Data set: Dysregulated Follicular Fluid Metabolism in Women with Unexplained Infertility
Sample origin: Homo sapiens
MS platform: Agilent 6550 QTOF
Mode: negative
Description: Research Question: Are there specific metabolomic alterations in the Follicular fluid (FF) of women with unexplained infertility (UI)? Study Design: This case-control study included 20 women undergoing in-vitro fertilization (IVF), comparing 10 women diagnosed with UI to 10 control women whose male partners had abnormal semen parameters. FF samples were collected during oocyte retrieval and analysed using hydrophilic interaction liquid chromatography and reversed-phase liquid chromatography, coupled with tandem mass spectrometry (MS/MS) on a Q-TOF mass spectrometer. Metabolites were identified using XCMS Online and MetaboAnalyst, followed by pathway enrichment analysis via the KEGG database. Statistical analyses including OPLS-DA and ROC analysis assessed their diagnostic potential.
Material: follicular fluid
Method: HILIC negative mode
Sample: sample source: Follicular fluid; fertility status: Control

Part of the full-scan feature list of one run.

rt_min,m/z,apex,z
7.34,133.0131,1.0e3,-
7.34,234.7608,6.9e2,-
7.34,178.9784,6.7e2,-
7.34,309.1702,3.6e2,-
7.34,222.8408,3.2e2,-
7.37,154.9303,4.4e2,-
7.37,343.9872,4.0e2,-
7.37,217.8498,3.2e2,-
7.39,362.0490,9.1e2,-
7.39,192.9911,5.8e2,-
7.39,216.8074,5.6e2,-
7.40,283.2633,7.5e2,-
7.40,163.8386,7.4e2,-
7.40,170.9895,5.9e2,-
7.44,146.9613,3.4e2,-
7.49,127.0037,4.7e2,-
7.49,314.8789,3.7e2,-
7.50,162.0193,6.8e2,-
7.50,168.9889,5.6e2,-
7.52,113.0232,6.6e2,-
7.52,121.0293,4.5e2,-
7.52,179.8403,3.9e2,-
7.54,237.0913,6.0e2,-
7.54,261.0848,2.7e2,-
7.58,169.0136,6.9e2,-
7.58,207.1025,5.3e2,-
7.58,162.9811,4.7e2,-
7.58,176.0438,4.4e2,-
7.58,197.0428,3.4e2,-
7.60,312.8770,3.5e2,-
7.67,130.0538,5.1e2,-
7.69,222.8047,3.9e2,-
7.71,125.0959,3.5e2,-
7.72,163.0026,7.0e2,-
7.76,169.0856,7.9e2,-
7.76,122.8933,5.3e2,-
7.77,203.7974,6.7e2,-
7.79,110.9422,3.1e2,-
7.81,192.9896,4.2e2,-
7.84,200.8040,7.5e2,-
7.84,217.8100,5.7e2,-
7.84,127.0028,5.4e2,-
7.84,138.8607,5.3e2,-
7.84,101.0599,4.9e2,-
7.90,162.9979,5.5e2,-
7.90,168.9881,5.2e2,-
7.90,230.7650,4.1e2,-
7.90,583.2586,3.6e2,-
7.90,293.1755,3.1e2,-
7.93,255.2322,7.7e2,-
7.93,188.1006,3.2e2,-
7.97,247.0195,4.5e2,-
8.00,164.9265,7.1e2,-
8.00,214.8096,3.5e2,-
8.00,215.8113,2.8e2,-
8.04,179.8394,5.2e2,-
8.04,171.0114,4.1e2,-
8.04,215.0552,3.3e2,-
8.08,115.0016,4.4e2,-
8.08,123.0083,3.7e2,-
8.09,177.0195,3.6e2,-
8.11,172.5385,7.6e2,-
8.11,175.8267,6.1e2,-
8.11,178.9792,5.0e2,-
8.14,138.8564,5.9e2,-
8.16,193.0871,5.2e2,-
8.18,348.0814,4.7e2,-
8.21,127.0038,4.0e2,-
8.30,101.0602,6.3e2,-
8.30,369.0587,4.8e2,-
8.30,169.0103,4.7e2,-
8.30,171.0212,4.6e2,-
8.30,691.1637,4.0e2,-
8.30,443.0568,3.5e2,-
8.31,212.1005,7.6e2,-
8.31,180.9714,4.8e2,-
8.31,197.0430,4.7e2,-
8.35,162.0188,6.0e2,-
8.35,368.0627,4.2e2,-
8.37,163.0012,7.4e2,-
8.47,193.0840,4.3e2,-
8.47,234.7605,4.3e2,-
8.47,215.0570,4.0e2,-
8.49,324.8683,2.8e2,-
8.50,198.8078,9.0e2,-
8.50,277.8200,3.4e2,-
8.54,200.8057,4.5e2,-
8.54,314.8784,4.4e2,-
8.58,115.0030,6.6e2,-
8.58,161.8384,4.2e2,-
8.58,190.9983,3.3e2,-
8.63,114.9890,6.4e2,-
8.63,232.7618,5.2e2,-
8.63,178.8230,5.0e2,-
8.63,164.9557,2.2e2,-
8.66,133.0085,1.1e3,-
8.66,362.9351,6.2e2,-
8.68,158.8426,1.0e3,-
8.68,180.9743,6.8e2,-
8.68,650.8669,6.6e2,-
8.68,170.9466,6.5e2,-
8.68,283.2638,6.4e2,-
8.70,171.0212,5.9e2,-
8.73,265.0301,4.5e2,-
8.73,176.0456,3.6e2,-
8.75,219.8102,6.9e2,-
8.79,138.8594,7.0e2,-
8.79,200.8042,5.9e2,-
8.79,121.0290,4.6e2,-
8.79,656.8829,4.6e2,-
8.83,385.9360,8.3e2,-
8.83,290.8733,7.0e2,-
8.83,163.0025,6.2e2,-
8.83,288.8757,6.1e2,-
8.83,146.9389,4.6e2,-
8.83,203.7990,3.6e2,-
8.83,170.9877,3.6e2,-
8.86,362.9395,7.2e2,-
8.86,166.9943,4.4e2,-
8.86,178.8175,3.4e2,-
8.91,110.9831,7.2e2,-
8.91,130.0394,5.3e2,-
8.91,171.0165,4.9e2,-
8.91,277.8214,4.7e2,-
8.91,283.2581,3.7e2,-
8.95,176.0446,3.6e2,-
8.99,217.8083,5.6e2,-
8.99,210.9617,4.2e2,-
8.99,127.0025,4.1e2,-
9.03,264.9345,3.7e2,-
9.04,180.9870,6.4e2,-
9.08,216.8073,8.8e2,-
9.08,190.9972,4.0e2,-
9.10,170.9903,5.5e2,-
9.13,101.0579,3.3e2,-
9.21,114.9893,7.5e2,-
9.21,210.9615,4.1e2,-
9.21,250.9633,4.0e2,-
9.21,146.9389,3.9e2,-
9.21,193.0883,3.3e2,-
9.25,498.9134,3.4e2,-
9.26,162.0195,4.2e2,-
9.30,378.8584,5.6e2,-
9.41,175.8270,6.9e2,-
9.42,633.0846,4.6e2,-
9.42,147.0071,4.6e2,-
9.44,161.8419,4.6e2,-
9.44,232.7637,4.3e2,-
9.44,203.7987,3.7e2,-
9.46,171.0199,5.3e2,-
9.46,259.0012,4.8e2,-
9.46,632.2035,3.4e2,-
9.49,220.8062,1.1e3,-
9.49,214.8093,5.7e2,-
9.49,312.8812,5.5e2,-
9.49,111.0073,5.3e2,-
9.59,222.8056,5.3e2,-
9.59,153.0182,4.4e2,-
9.59,170.9433,3.0e2,-
9.61,162.0184,7.6e2,-
9.61,164.9270,3.9e2,-
9.61,188.0705,2.5e2,-
9.62,142.9934,3.7e2,-
9.62,257.0702,3.6e2,-
9.62,236.9817,3.6e2,-
9.64,275.8233,9.8e2,-
9.64,130.0508,3.4e2,-
9.66,130.9680,7.4e2,-
9.71,146.9871,3.4e2,-
9.73,214.8081,4.7e2,-
9.73,166.9950,4.6e2,-
9.77,178.8193,3.6e2,-
9.78,170.9904,5.2e2,-
9.80,226.9818,6.5e2,-
9.80,128.0083,5.0e2,-
9.80,186.9971,4.2e2,-
9.80,230.9876,3.6e2,-
9.92,111.0074,4.2e2,-
9.92,170.0166,4.0e2,-
9.98,219.8083,7.2e2,-
9.98,194.9883,7.1e2,-
9.98,121.0286,6.0e2,-
9.98,224.9958,4.5e2,-
10.00,217.8084,7.7e2,-
10.00,116.9955,5.9e2,-
10.00,113.0236,5.6e2,-
10.01,147.0077,5.8e2,-
10.01,177.0187,5.6e2,-
10.01,178.8227,4.4e2,-
10.03,127.0034,4.7e2,-
10.08,166.8320,6.1e2,-
10.08,312.8801,5.8e2,-
10.08,291.0078,5.2e2,-
10.08,259.0003,4.5e2,-
10.09,144.9904,5.6e2,-
10.09,244.9861,4.9e2,-
10.09,179.8388,3.1e2,-
10.11,222.8031,4.2e2,-
10.11,277.8213,3.2e2,-
10.13,608.2683,5.0e2,-
10.17,115.0019,1.1e3,-
10.17,118.0291,8.4e2,-
10.18,176.0424,4.5e2,-
10.20,166.9924,6.3e2,-
10.20,153.0178,4.9e2,-
10.20,163.8391,4.3e2,-
10.22,151.0040,3.6e2,-
10.22,276.9910,3.2e2,-
10.23,158.9760,6.5e2,-
10.23,654.2731,5.2e2,-
10.29,203.7969,5.1e2,-
10.29,178.8231,3.4e2,-
10.30,192.9893,1.1e3,-
10.30,208.9978,3.6e2,-
10.32,123.0078,6.0e2,-
10.32,199.0016,4.2e2,-
10.34,144.9924,6.0e2,-
10.34,202.9939,4.1e2,-
10.37,152.9983,5.5e2,-
10.37,229.1444,4.6e2,-
10.41,182.9871,4.2e2,-
10.41,128.9938,4.2e2,-
10.41,245.0050,3.9e2,-
10.42,121.0294,6.0e2,-
10.42,145.0607,5.5e2,-
10.42,222.8067,4.6e2,-
10.47,247.0239,9.3e2,-
10.47,177.0186,5.4e2,-
10.47,170.0165,4.8e2,-
10.47,334.9979,2.8e2,-
10.49,183.0282,5.6e2,-
10.49,111.0050,5.6e2,-
10.49,127.0005,4.6e2,-
10.50,186.9962,4.8e2,-
10.50,171.0194,4.6e2,-
10.52,178.9939,3.0e2,-
10.54,110.9757,4.1e2,-
10.54,314.8788,4.0e2,-
10.54,232.7632,2.5e2,-
10.58,158.9788,6.9e2,-
10.58,312.8770,3.4e2,-
10.59,175.8272,7.4e2,-
10.59,223.8363,4.4e2,-
10.59,257.0051,4.2e2,-
10.61,214.8096,3.5e2,-
10.66,144.9909,8.5e2,-
10.66,236.9891,5.7e2,-
10.66,226.9902,5.4e2,-
10.66,140.9939,2.9e2,-
10.68,134.0177,8.1e2,-
10.68,147.0075,5.6e2,-
10.68,229.0106,2.9e2,-
10.70,171.0134,5.8e2,-
10.70,214.9922,4.0e2,-
10.73,248.9964,4.4e2,-
10.77,161.8420,6.5e2,-
10.77,335.0395,5.7e2,-
10.77,178.9941,4.2e2,-
10.77,249.0621,4.1e2,-
10.79,226.9950,6.9e2,-
10.79,206.9908,4.6e2,-
10.81,236.9916,9.3e2,-
10.81,190.0138,5.0e2,-
10.81,163.8386,4.9e2,-
10.81,202.9929,3.5e2,-
10.85,203.7974,5.1e2,-
10.85,178.8229,5.0e2,-
10.91,209.0026,5.5e2,-
10.91,633.0846,3.9e2,-
10.91,308.9986,3.6e2,-
10.91,128.0340,3.3e2,-
10.91,211.0010,3.3e2,-
10.94,212.9980,7.1e2,-
10.94,193.0337,5.3e2,-
10.94,312.8811,4.9e2,-
10.94,231.9307,3.7e2,-
10.96,255.1595,5.9e2,-
10.96,276.9917,5.2e2,-
10.96,257.0010,3.7e2,-
10.98,116.9955,9.4e2,-
10.98,512.2990,4.5e2,-
10.98,170.0138,4.1e2,-
10.98,139.0024,4.1e2,-
10.99,154.9914,8.6e2,-
10.99,164.9980,3.6e2,-
11.05,183.0283,6.4e2,-
11.05,146.9871,6.2e2,-
11.05,234.9898,5.3e2,-
11.05,130.0508,4.0e2,-
11.07,109.0280,5.7e2,-
11.07,237.0867,4.0e2,-
11.07,222.8054,3.2e2,-
11.08,121.0288,6.7e2,-
11.08,373.0808,6.6e2,-
11.08,176.9999,6.0e2,-
11.08,122.0243,5.7e2,-
11.08,128.0093,4.7e2,-
11.08,238.0512,3.9e2,-
11.12,248.9728,7.6e2,-
11.12,171.0192,6.2e2,-
11.12,186.9925,5.9e2,-
11.12,498.2889,5.2e2,-
11.12,153.0183,4.7e2,-
11.13,184.8757,4.8e2,-
11.15,608.2692,4.4e2,-
11.15,232.9826,3.8e2,-
11.15,312.8834,3.4e2,-
11.17,140.9950,4.0e2,-
11.17,135.0448,3.9e2,-
11.18,242.9871,8.0e2,-
11.18,223.8380,6.7e2,-
11.18,362.0510,5.0e2,-
11.18,146.0215,4.1e2,-
11.18,188.9972,3.7e2,-
11.23,186.9985,9.4e2,-
11.23,326.0294,9.2e2,-
11.23,209.0017,5.8e2,-
11.23,335.0402,5.5e2,-
11.23,165.0183,3.7e2,-
11.25,247.0238,9.8e2,-
11.25,234.9881,6.9e2,-
11.25,234.0033,5.5e2,-
11.25,222.9960,5.2e2,-
11.25,158.9774,4.4e2,-
11.26,166.9937,6.2e2,-
11.26,285.0406,3.9e2,-
11.26,654.2724,3.4e2,-
11.28,170.0169,6.9e2,-
11.28,275.0205,6.2e2,-
11.28,111.0068,5.9e2,-
11.32,230.9871,1.0e3,-
11.32,164.9931,4.8e2,-
11.32,285.0004,4.7e2,-
11.32,233.0043,3.9e2,-
11.32,433.0669,3.4e2,-
11.32,178.8214,3.2e2,-
11.32,127.0387,2.9e2,-
11.35,176.9976,8.7e2,-
11.35,257.0046,6.8e2,-
11.35,538.3154,5.9e2,-
11.35,241.0096,4.6e2,-
11.35,129.0561,4.5e2,-
11.37,244.9852,9.3e2,-
11.37,204.9903,7.8e2,-
11.37,282.0360,6.4e2,-
11.37,220.9850,6.1e2,-
11.37,116.9271,5.7e2,-
11.37,185.1174,5.6e2,-
11.37,341.0048,4.0e2,-
11.37,222.8410,3.4e2,-
11.39,116.0056,4.3e2,-
11.39,154.8674,3.4e2,-
11.44,142.9918,1.1e3,-
11.44,190.9973,9.1e2,-
11.44,103.9190,4.8e2,-
11.44,317.0974,4.0e2,-
11.45,224.9998,6.1e2,-
11.45,220.8436,4.9e2,-
11.45,173.0036,4.6e2,-
11.45,220.8068,4.5e2,-
11.45,100.0115,2.8e2,-
11.47,259.0000,9.5e2,-
11.47,146.0244,6.5e2,-
11.47,128.9961,6.5e2,-
11.47,165.0547,5.9e2,-
11.47,252.9985,5.3e2,-
11.47,122.8931,3.3e2,-
11.50,158.9818,7.0e2,-
11.50,147.0065,5.7e2,-
11.50,374.0855,5.2e2,-
11.50,159.0093,5.1e2,-
11.50,200.9976,3.9e2,-
11.52,182.9881,5.4e2,-
11.52,273.0178,4.5e2,-
11.54,246.9940,6.3e2,-
11.54,150.5252,4.0e2,-
11.54,231.0293,3.8e2,-
11.55,196.8103,9.3e2,-
11.55,343.9936,9.0e2,-
11.55,308.0974,6.1e2,-
11.55,235.9920,5.1e2,-
11.55,341.0059,4.7e2,-
11.55,326.9855,3.7e2,-
11.59,565.3321,1.0e3,-
11.59,170.9870,8.9e2,-
11.59,249.0042,7.9e2,-
11.59,177.0182,6.4e2,-
11.59,238.9914,5.1e2,-
11.65,228.9917,5.9e2,-
11.65,362.0492,4.6e2,-
11.65,267.0689,3.5e2,-
11.65,229.0103,3.5e2,-
11.67,118.0287,9.1e2,-
11.67,223.8340,7.0e2,-
11.67,144.9923,6.7e2,-
11.67,244.9842,6.5e2,-
11.67,281.0052,6.1e2,-
11.67,214.9913,5.9e2,-
11.67,193.0649,3.8e2,-
11.67,654.2753,3.7e2,-
